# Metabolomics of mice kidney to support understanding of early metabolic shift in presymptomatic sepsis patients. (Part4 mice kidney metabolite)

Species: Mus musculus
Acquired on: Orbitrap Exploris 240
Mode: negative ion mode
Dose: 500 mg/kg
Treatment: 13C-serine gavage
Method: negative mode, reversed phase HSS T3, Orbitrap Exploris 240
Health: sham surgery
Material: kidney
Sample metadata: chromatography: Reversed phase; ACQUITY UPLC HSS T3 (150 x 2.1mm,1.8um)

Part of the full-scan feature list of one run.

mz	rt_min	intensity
582.881	10.38	4.4e4
624.754	10.39	4.3e4
738.766	10.40	4.3e4
464.879	10.41	4.9e4
425.258	10.42	1.8e5
227.796	10.43	6.2e4
223.901	10.46	1.3e5
524.775	10.51	4.2e4
544.819	10.52	4.3e4
372.901	10.52	4.0e4
686.751	10.54	6.6e4
104.929	10.55	4.5e4
151.884	10.55	4.3e4
469.284	10.57	1.1e5
622.706	10.57	4.9e4
191.932	10.58	4.9e4
164.836	10.59	5.6e4
201.859	10.60	4.5e4
357.922	10.61	4.6e4
101.981	10.61	4.0e4
598.854	10.63	5.1e4
304.915	10.64	5.1e4
426.104	10.65	6.9e4
428.100	10.65	4.4e4
672.780	10.65	4.1e4
257.919	10.66	4.4e4
325.907	10.66	4.4e4
115.957	10.66	4.2e4
513.311	10.69	7.9e4
98.907	10.70	5.9e4
209.923	10.71	7.8e4
260.902	10.71	4.3e4
102.932	10.73	1.9e5
223.901	10.73	1.5e5
158.939	10.73	1.2e5
199.851	10.73	1.0e5
114.949	10.73	9.8e4
202.929	10.73	7.8e4
86.947	10.73	6.3e4
197.902	10.73	5.4e4
116.921	10.73	4.9e4
297.864	10.73	4.6e4
176.949	10.73	4.5e4
99.962	10.73	4.4e4
262.858	10.73	4.4e4
305.860	10.73	4.1e4
738.767	10.75	4.5e4
619.767	10.75	4.0e4
136.892	10.76	8.2e4
227.796	10.76	5.1e4
216.870	10.76	4.1e4
747.691	10.78	4.6e4
102.942	10.78	4.2e4
413.194	10.78	4.0e4
321.211	10.79	6.4e4
263.866	10.80	4.0e4
349.836	10.81	1.3e5
557.336	10.81	5.4e4
304.909	10.82	9.6e4
622.761	10.82	5.0e4
209.919	10.82	4.0e4
124.891	10.83	5.0e4
292.883	10.83	4.7e4
433.871	10.83	4.1e4
219.845	10.86	5.2e4
223.901	10.87	1.2e5
251.938	10.90	4.9e4
87.925	10.90	4.1e4
175.962	10.91	5.8e4
121.923	10.93	5.1e4
312.836	10.94	1.2e5
259.872	10.94	8.4e4
131.935	10.94	4.7e4
197.808	10.94	4.0e4
414.851	10.95	4.1e4
182.902	10.96	4.6e4
618.763	10.98	1.7e5
604.792	10.98	5.0e4
754.739	10.99	5.4e4
372.901	10.99	4.2e4
284.878	11.03	6.1e4
197.808	11.03	4.1e4
223.901	11.04	1.2e5
524.775	11.06	4.6e4
288.936	11.06	4.5e4
657.749	11.06	4.1e4
132.923	11.08	2.4e5
219.951	11.08	1.5e5
222.950	11.08	1.4e5
114.949	11.08	1.0e5
201.867	11.08	9.7e4
202.929	11.08	6.1e4
561.865	11.08	5.7e4
455.786	11.08	5.7e4
231.871	11.08	5.4e4
350.858	11.08	4.7e4
793.690	11.08	4.5e4
418.846	11.08	4.5e4
657.717	11.08	4.3e4
346.863	11.08	4.3e4
89.941	11.10	4.1e4
223.901	11.11	1.1e5
162.934	11.11	5.4e4
500.784	11.11	5.1e4
550.799	11.11	4.1e4
468.816	11.15	4.0e4
191.932	11.18	4.3e4
215.934	11.19	6.0e4
425.170	11.19	5.8e4
557.871	11.19	4.8e4
622.761	11.20	4.7e4
353.849	11.20	4.7e4
289.895	11.21	4.1e4
149.004	11.21	4.0e4
223.901	11.24	9.5e4
302.874	11.24	5.1e4
219.951	11.25	1.4e5
151.884	11.25	4.3e4
597.790	11.25	4.0e4
223.951	11.26	4.1e4
223.901	11.28	1.0e5
306.908	11.28	4.1e4
582.881	11.29	4.6e4
130.984	11.30	4.0e4
507.876	11.30	4.0e4
340.203	11.31	4.2e4
619.766	11.32	4.0e4
157.863	11.35	4.0e4
644.850	11.37	4.3e4
622.707	11.39	4.7e4
204.018	11.40	4.6e4
201.859	11.43	4.6e4
215.934	11.43	4.2e4
413.195	11.43	4.1e4
223.901	11.44	1.0e5
654.805	11.44	4.5e4
462.878	11.46	7.9e4
598.854	11.46	4.9e4
216.883	11.46	4.5e4
657.749	11.47	4.9e4
464.803	11.47	4.0e4
349.867	11.48	4.1e4
257.920	11.58	5.1e4
304.915	11.60	6.3e4
115.903	11.60	4.3e4
274.859	11.60	4.2e4
340.203	11.61	4.0e4
480.811	11.62	5.0e4
191.932	11.66	4.0e4
223.902	11.67	1.3e5
212.921	11.67	5.8e4
330.899	11.68	4.0e4
227.796	11.70	6.2e4
215.934	11.70	5.8e4
229.862	11.70	5.1e4
793.689	11.71	5.2e4
380.922	11.71	4.9e4
274.960	11.72	4.6e4
556.719	11.72	4.5e4
133.904	11.73	4.4e4
680.057	11.75	8.1e4
670.029	11.75	6.6e4
224.909	11.75	4.2e4
197.808	11.76	4.3e4
754.739	11.80	4.2e4
654.805	11.82	5.3e4
507.875	11.82	4.0e4
132.923	11.83	1.4e5
219.951	11.83	1.3e5
201.859	11.83	5.3e4
176.949	11.83	4.3e4
190.888	11.84	4.7e4
121.913	11.90	5.3e4
304.915	11.92	6.4e4
518.831	11.92	4.1e4
464.803	11.94	4.0e4
357.922	11.96	4.1e4
212.911	11.98	3.1e5
132.923	11.98	2.4e5
338.874	11.98	2.0e5
201.867	11.98	1.8e5
219.951	11.98	1.8e5
235.827	11.98	1.5e5
199.851	11.98	1.5e5
158.939	11.98	1.5e5
102.932	11.98	1.4e5
114.949	11.98	1.2e5
142.929	11.98	9.8e4
175.962	11.98	9.3e4
561.865	11.98	8.2e4
350.858	11.98	7.4e4
229.862	11.98	7.4e4
500.784	11.98	6.6e4
223.951	11.98	5.9e4
365.884	11.98	5.8e4
162.934	11.98	5.3e4
87.925	11.98	5.2e4
135.895	11.98	4.9e4
369.877	11.98	4.0e4
260.902	11.99	4.2e4
